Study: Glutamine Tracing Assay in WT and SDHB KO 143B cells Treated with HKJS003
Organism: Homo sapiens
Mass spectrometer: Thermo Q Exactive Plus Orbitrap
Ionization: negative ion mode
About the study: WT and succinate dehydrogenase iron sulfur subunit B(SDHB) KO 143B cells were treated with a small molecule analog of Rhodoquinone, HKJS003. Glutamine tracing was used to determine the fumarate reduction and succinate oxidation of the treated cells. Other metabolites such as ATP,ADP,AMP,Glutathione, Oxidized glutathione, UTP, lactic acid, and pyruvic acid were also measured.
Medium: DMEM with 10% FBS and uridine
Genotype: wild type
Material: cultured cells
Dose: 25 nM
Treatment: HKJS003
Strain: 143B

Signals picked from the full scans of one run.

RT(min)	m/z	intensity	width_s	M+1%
7.56	333.916	1.1e5	13	-
7.56	252.066	1.1e5	4	-
7.56	266.116	1.1e5	20	-
7.56	238.085	1.1e5	4	-
7.56	164.065	1.1e5	14	-
7.56	215.057	1.1e5	7	-
7.56	310.903	1.0e5	13	-
7.56	259.095	1.0e5	9	-
7.56	244.120	9.9e4	4	-
7.56	281.116	9.3e4	12	-
7.56	239.069	9.2e4	12	-
7.56	231.089	9.2e4	7	-
7.56	266.081	8.8e4	9	-
7.56	362.027	8.8e4	12	-
7.56	219.052	8.6e4	9	-
7.56	221.068	8.6e4	4	-
7.56	240.100	8.1e4	14	-
7.56	273.111	8.1e4	6	-
7.56	226.085	7.9e4	7	-
7.56	328.925	7.4e4	9	-
7.56	254.081	7.0e4	4	-
7.56	302.928	6.8e4	12	-
7.56	270.111	6.6e4	9	-
7.56	257.080	6.6e4	9	-
7.56	320.092	6.5e4	7	-
7.56	229.109	6.3e4	4	-
7.56	263.105	6.2e4	6	-
7.56	306.111	6.2e4	4	-
7.56	270.100	6.1e4	4	-
7.56	262.095	6.1e4	4	-
7.56	280.132	7.2e4	7	-
7.58	132.019	3.0e5	16	-
7.58	363.023	2.8e5	12	-
7.58	139.050	2.8e5	32	-
7.58	159.030	2.7e5	19	-
7.58	135.030	2.6e5	14	-
7.58	155.036	2.5e5	17	-
7.58	174.078	2.5e5	19	-
7.58	176.046	2.4e5	17	-
7.58	257.925	2.1e5	13	-
7.58	169.051	2.0e5	17	-
7.58	126.030	1.9e5	40	-
7.58	143.035	1.8e5	12	-
7.58	170.046	1.6e5	17	-
7.58	203.057	1.5e5	19	-
7.58	108.901	1.4e5	20	-
7.58	162.030	1.4e5	19	-
7.58	185.046	1.4e5	17	-
7.58	172.051	1.4e5	19	-
7.58	84.019	1.3e5	19	-
7.58	234.931	1.3e5	13	-
7.58	215.093	1.3e5	17	-
7.58	168.041	1.3e5	17	-
7.58	160.070	1.2e5	7	-
7.58	161.056	1.1e5	10	-
7.58	112.998	1.1e5	26	-
7.58	311.094	1.0e5	13	-
7.58	267.035	1.0e5	10	-
7.58	193.013	1.0e5	13	-
7.58	164.057	9.9e4	17	-
7.58	208.845	9.2e4	14	-
7.58	189.089	8.6e4	16	-
7.58	260.918	8.4e4	13	-
7.58	371.009	8.2e4	12	-
7.58	366.887	8.2e4	13	-
7.58	180.041	7.9e4	6	-
7.58	286.881	6.8e4	9	-
7.58	356.916	6.1e4	12	-
7.58	407.089	6.0e4	14	-
7.58	441.001	5.7e4	10	-
7.59	287.143	2.3e5	9	-
7.59	280.104	1.1e5	12	-
7.59	266.804	1.0e5	17	-
7.59	315.905	7.1e4	14	-
7.59	389.020	6.5e4	12	-
7.61	76.003	2.5e5	19	-
7.61	158.035	1.9e5	17	-
7.61	97.003	1.6e5	22	-
7.61	110.925	1.5e5	19	-
7.61	253.085	1.2e5	25	-
7.61	127.014	1.2e5	46	-
7.61	335.903	1.2e5	14	-
7.61	222.078	9.4e4	17	-
7.61	112.922	9.2e4	20	-
7.61	199.133	8.8e4	30	-
7.61	234.922	8.7e4	16	-
7.61	225.054	8.7e4	12	-
7.61	250.085	7.0e4	9	-
7.61	154.880	6.7e4	6	-
7.61	284.775	6.1e4	16	-
7.61	290.089	2.7e5	8	18
7.61	326.065	1.6e5	7	-
7.63	207.088	2.7e5	12	-
7.63	182.929	2.6e5	7	-
7.63	208.086	1.6e5	7	-
7.63	142.050	1.3e5	43	-
7.63	113.060	1.0e5	124	-
7.63	126.055	7.7e4	13	-
7.63	328.063	7.0e4	4	-
7.63	247.041	6.1e4	6	-
7.63	371.124	5.6e4	16	-
7.63	348.088	8.7e4	10	-
7.65	169.834	1.7e5	7	-
7.65	182.047	1.6e5	17	-
7.65	224.094	1.5e5	17	6
7.65	218.104	1.4e5	19	-
7.65	158.054	1.3e5	19	-
7.65	329.153	1.1e5	6	-
7.65	147.055	9.8e4	22	-
7.65	234.100	8.3e4	7	-
7.65	238.109	8.2e4	12	-
7.65	238.128	7.8e4	7	-
7.65	199.098	6.9e4	9	-
7.66	252.101	1.1e5	29	-
7.66	328.169	8.6e4	23	20
7.68	212.094	2.7e5	19	-
7.68	132.867	2.5e5	33	-
7.68	164.082	1.8e5	40	-
7.68	88.003	1.8e5	39	-
7.68	218.033	1.6e5	13	-
7.68	119.946	1.3e5	9	-
7.68	187.098	1.3e5	45	-
7.68	219.088	1.1e5	22	-
7.68	187.073	1.0e5	29	-
7.68	192.077	8.7e4	9	-
7.68	294.111	8.3e4	4	-
7.68	217.084	8.3e4	7	-
7.68	119.043	7.8e4	7	-
7.68	129.018	7.7e4	16	-
7.68	170.832	7.6e4	6	-
7.68	280.096	7.0e4	13	-
7.68	285.111	6.5e4	12	-
7.68	99.008	6.3e4	6	-
7.68	208.062	6.2e4	6	-
7.68	229.073	6.2e4	22	-
7.70	246.922	2.2e5	4	-
7.70	248.919	1.7e5	4	-
7.70	74.992	1.2e5	10	-
7.70	141.030	1.1e5	54	-
7.70	182.964	1.0e5	30	-
7.70	108.032	8.9e4	9	-
7.70	123.038	7.4e4	7	-
7.70	111.044	7.1e4	7	-
7.70	136.014	6.2e4	9	-
7.70	257.819	5.7e4	4	-
7.73	178.006	1.5e5	7	-
7.73	100.984	1.3e5	34	-
7.73	115.050	9.7e4	23	-
7.73	293.010	5.3e4	12	-
7.75	176.082	1.4e5	42	-
7.75	137.071	6.6e4	7	-
7.76	317.050	6.8e4	6	-
7.78	116.927	2.1e5	22	-
7.78	300.130	1.1e5	6	-
7.78	137.986	9.6e4	33	-
7.78	180.025	7.5e4	6	-
7.78	309.096	7.3e4	10	-
7.80	146.965	1.7e5	13	-
7.80	259.079	1.1e5	12	-
7.80	369.121	9.8e4	7	-
7.80	99.044	7.4e4	10	-
7.80	238.010	7.3e4	9	-
7.80	110.975	7.1e4	14	-
7.80	164.115	6.6e4	7	-
7.80	207.012	6.1e4	13	-
7.80	308.099	3.1e5	16	-
7.80	302.073	6.2e4	13	-
7.80	307.095	5.6e4	13	-
7.82	275.065	1.3e5	9	-
7.82	358.136	1.0e5	9	-
7.82	135.011	9.2e4	13	-
7.82	239.077	8.2e4	16	-
7.82	97.028	7.4e4	22	-
7.82	169.086	7.1e4	9	-
7.82	281.061	6.4e4	14	-
7.82	87.019	6.1e4	9	-
7.82	133.065	5.6e4	14	-
7.82	413.085	5.4e4	12	-
7.83	400.132	2.0e5	9	15
7.83	303.055	8.9e4	12	-
7.83	249.109	6.0e4	10	-
7.85	212.053	2.1e5	12	-
7.85	378.137	1.2e5	9	26
7.85	422.114	1.1e5	9	-
7.85	186.038	1.0e5	13	-
7.85	329.139	9.6e4	9	-
7.85	412.088	9.6e4	10	-
7.85	141.091	9.1e4	30	-
7.85	127.075	9.1e4	29	-
7.85	158.030	8.7e4	13	-
7.85	165.019	7.9e4	13	-
7.85	293.029	7.2e4	12	-
7.85	297.047	6.6e4	10	-
7.85	194.049	6.5e4	7	-
7.85	300.002	5.3e4	7	-
7.85	281.073	2.5e5	10	-
7.87	72.008	2.8e5	17	-
7.87	158.043	2.1e5	13	-
7.87	347.076	1.7e5	10	-
7.87	361.008	1.3e5	31	-
7.87	664.119	1.2e5	12	26
7.87	305.104	1.1e5	10	-
7.87	119.047	8.8e4	12	-
7.87	140.032	8.1e4	14	-
7.87	159.102	7.9e4	22	-
7.87	491.233	7.5e4	13	20
7.87	256.120	7.1e4	13	-
7.87	439.142	6.1e4	12	31
7.87	151.039	6.0e4	13	-
7.87	206.163	5.8e4	6	-
7.87	294.014	5.5e4	6	-
7.87	580.183	5.1e4	12	41
7.90	117.020	3.2e5	7	-
7.90	139.984	2.6e5	16	-
7.90	211.083	1.8e5	17	-
7.90	374.094	1.5e5	10	11
7.90	117.045	8.7e4	30	-
7.90	117.068	7.8e4	14	-
7.90	130.094	7.1e4	24	-
7.90	91.039	6.6e4	27	-
7.90	200.041	6.4e4	10	-
7.90	340.071	6.3e4	10	-
7.90	103.034	6.3e4	6	-
7.90	163.050	5.5e4	7	-
7.92	72.992	8.6e4	27	-
7.92	141.016	8.5e4	17	-
7.92	154.946	7.9e4	9	-
7.92	153.091	7.6e4	14	-
7.92	295.103	7.3e4	9	-
7.92	101.034	5.6e4	6	-
7.92	180.989	5.2e4	10	-
7.92	547.170	9.7e4	17	-
7.94	375.154	2.3e5	9	15
7.94	271.103	1.2e5	7	-
7.94	126.055	1.0e5	13	-
7.94	146.046	7.7e4	9	-
7.94	139.014	7.4e4	7	-
7.94	244.120	6.2e4	4	-
7.94	135.038	6.1e4	9	-
7.94	235.074	5.9e4	4	-
7.95	312.047	1.0e5	7	-
7.97	135.055	2.6e5	40	-
7.97	117.019	2.4e5	6	-
7.97	177.041	1.4e5	17	-
7.97	188.094	1.3e5	19	-
7.97	172.070	1.1e5	19	-
7.97	197.083	1.1e5	11	-
7.97	144.019	1.0e5	7	-
7.97	118.055	9.7e4	7	-
7.97	108.032	9.2e4	11	-
7.97	189.041	8.2e4	17	-
7.97	106.036	7.8e4	10	-
7.97	155.071	7.5e4	22	-
7.97	214.110	7.4e4	7	-
7.97	119.043	7.0e4	7	-
7.97	96.044	6.9e4	11	-
7.97	238.073	5.2e4	6	-
7.99	80.010	7.1e4	9	-
7.99	156.066	6.2e4	10	-
7.99	95.060	5.7e4	6	-
8.00	283.030	2.4e5	19	-
8.01	310.115	2.8e5	6	18
8.01	169.097	2.4e5	19	-
8.01	119.034	2.2e5	21	-
8.01	334.126	1.1e5	9	-
8.01	349.162	1.1e5	9	15
8.01	359.120	9.9e4	16	-
8.01	144.110	9.6e4	36	-
8.01	155.107	9.0e4	24	-
8.01	116.042	6.2e4	7	-
8.01	282.034	5.7e4	20	-
8.01	228.064	5.4e4	10	-
8.02	310.126	2.3e5	6	7
8.02	411.166	5.5e4	13	-
8.02	417.189	5.4e4	23	23
8.04	192.988	3.3e5	13	-
8.04	328.117	2.6e5	10	-
8.04	316.117	1.4e5	12	-
8.04	131.045	1.4e5	9	-
8.04	125.000	1.3e5	11	-
8.04	230.019	7.4e4	11	-
8.04	111.044	6.8e4	16	-
8.04	319.091	6.7e4	14	-
8.04	173.118	6.1e4	9	-
8.04	346.127	6.0e4	11	-
8.04	186.157	5.9e4	6	-
8.04	473.240	5.1e4	14	-
8.04	428.110	3.2e5	9	11
8.04	292.073	1.9e5	11	5
8.04	428.216	8.8e4	14	22
8.04	513.199	6.9e4	10	22
8.06	152.995	2.2e5	11	-
8.06	93.045	1.1e5	16	-
8.06	225.061	9.3e4	26	-
8.06	110.071	7.8e4	9	-
8.06	167.011	7.5e4	7	-
8.06	125.023	6.9e4	7	-
8.09	305.124	1.6e5	7	-
8.09	436.159	1.5e5	11	-
8.09	181.027	1.4e5	16	-
8.09	155.045	8.7e4	7	-
8.09	220.084	8.0e4	9	-
8.09	346.068	7.8e4	7	-
8.09	123.030	7.6e4	6	-
8.09	117.045	7.6e4	6	-
8.09	388.169	7.3e4	9	-
8.09	199.098	7.3e4	21	-
8.09	151.039	7.1e4	9	-
8.09	176.065	6.5e4	6	-
8.09	329.124	5.7e4	7	-
8.11	314.126	3.0e5	13	4
8.11	117.020	2.4e5	6	-
8.11	464.179	2.0e5	22	-
8.11	200.057	1.8e5	9	-
8.11	331.132	1.6e5	11	-
8.11	325.126	1.6e5	10	-
8.11	666.279	1.5e5	7	20
8.11	180.077	1.3e5	7	-
8.11	132.039	1.2e5	9	-
8.11	172.142	1.2e5	39	-
8.11	172.051	1.2e5	19	-
8.11	217.073	1.1e5	6	-
8.11	237.050	1.1e5	7	-
8.11	131.090	1.0e5	59	-
8.11	103.998	1.0e5	29	-
8.11	201.089	9.8e4	6	-
8.11	97.003	9.4e4	16	-
8.11	124.039	8.0e4	36	-
8.11	195.067	6.8e4	7	-
8.11	188.082	6.6e4	7	-
8.11	221.104	5.7e4	6	-
8.11	241.072	5.6e4	4	-
8.13	96.976	1.6e5	139	-
8.13	212.057	1.0e5	6	-
8.13	403.195	9.8e4	13	-
8.13	242.069	6.2e4	3	-
8.13	226.085	5.7e4	4	-
8.14	304.071	1.7e5	11	-
8.14	638.214	7.5e4	10	24
8.16	124.001	3.1e5	11	-
8.16	146.024	1.7e5	70	-
8.16	165.019	1.2e5	28	-
8.16	556.173	1.2e5	7	10
8.16	164.115	1.0e5	7	-
8.16	408.172	8.3e4	9	-
8.16	145.086	8.2e4	44	-
8.16	584.239	8.0e4	9	-
8.16	346.056	2.8e5	11	16
8.16	528.108	7.1e4	9	15
8.16	402.165	6.3e4	10	-
8.18	103.039	1.4e5	42	-
8.18	208.985	9.4e4	7	-
8.18	99.008	9.2e4	6	-
8.18	340.122	8.6e4	10	-
8.18	153.091	7.8e4	6	-
8.18	427.127	6.8e4	16	-
8.20	439.141	2.3e5	8	9
8.20	273.000	1.4e5	14	-
8.20	383.100	1.4e5	9	10
8.20	297.973	1.3e5	12	-
8.20	150.071	1.0e5	17	-
8.20	141.091	1.0e5	6	-
8.20	315.044	8.4e4	18	-
8.20	392.158	8.4e4	17	-
8.20	251.018	8.1e4	9	-
8.20	382.049	8.0e4	8	-
8.21	502.176	7.1e4	9	-
8.23	133.045	3.3e5	7	-
8.23	465.137	2.7e5	8	-
8.23	133.064	1.9e5	13	-
8.23	153.075	1.6e5	13	-
8.23	221.077	1.3e5	10	-
8.23	452.137	1.0e5	16	-
8.23	363.161	9.5e4	21	-
8.23	159.102	8.6e4	6	-
8.23	437.117	8.3e4	14	-
8.23	464.142	7.4e4	8	-
8.23	305.065	6.1e4	8	-
8.23	260.115	5.5e4	4	-
8.25	135.055	3.0e5	8	-
8.25	119.024	3.0e5	11	-
8.25	158.046	2.8e5	8	-
8.25	108.011	2.8e5	13	-
8.25	146.054	2.1e5	8	-
8.25	787.119	2.1e5	13	-
8.25	89.013	2.0e5	10	-
8.25	219.064	2.0e5	13	-
8.25	191.057	1.9e5	6	-
8.25	132.019	1.7e5	6	-
8.25	105.063	1.7e5	14	-
8.25	150.078	1.5e5	14	-
8.25	135.030	1.5e5	11	-
8.25	148.062	1.1e5	6	-
8.25	108.032	1.0e5	7	-
8.25	116.927	1.0e5	6	-
8.25	111.044	9.2e4	7	-
8.25	222.074	8.9e4	7	-
8.25	182.047	8.9e4	7	-
8.25	288.076	8.7e4	4	-
8.25	304.150	8.7e4	6	-
